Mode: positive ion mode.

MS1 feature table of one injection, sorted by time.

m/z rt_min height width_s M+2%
446.014 0.85 1.4e1 2 -
261.044 0.86 2.4e1 4 -
285.016 0.86 2.1e1 4 -
203.053 0.87 2.9e1 4 -
252.978 0.87 2.4e1 4 -
467.877 0.90 1.0e1 2 -
1749.556 0.94 4.4e1 4 -
847.304 0.94 4.2e1 2 -
115.040 0.94 4.1e1 5 -
120.070 0.94 1.9e1 6 -
1054.325 0.95 4.8e1 3 -
448.175 0.95 4.7e1 5 -
712.695 0.95 4.2e1 3 -
1225.372 0.95 3.9e1 3 -
133.061 0.95 2.6e1 5 -
475.178 0.95 2.1e1 4 -
514.125 0.96 4.7e1 4 -
1125.322 0.96 2.9e1 3 -
542.138 0.96 4.2e1 4 -
265.017 0.96 3.2e1 4 -
491.185 0.96 3.0e1 3 -
1081.293 0.96 2.6e1 3 -
367.113 0.96 1.5e1 6 -
134.048 0.97 3.9e1 7 -
1201.246 0.98 3.5e1 4 -
775.139 0.98 2.6e1 4 -
497.030 0.98 1.4e1 4 -
397.048 0.99 4.0e1 3 -
503.214 0.99 3.9e1 4 -
838.133 0.99 2.7e1 4 -
859.131 1.00 4.7e1 3 -
531.073 1.00 3.7e1 7 -
839.136 1.00 2.6e1 4 -
495.024 1.01 4.3e1 9 -
414.040 1.01 2.4e1 3 -
519.006 1.01 1.6e1 4 -
957.071 1.01 5.1e0 4 -
494.021 1.02 2.4e1 7 -
128.035 1.02 7.1e0 4 -
592.001 1.05 1.1e1 4 -
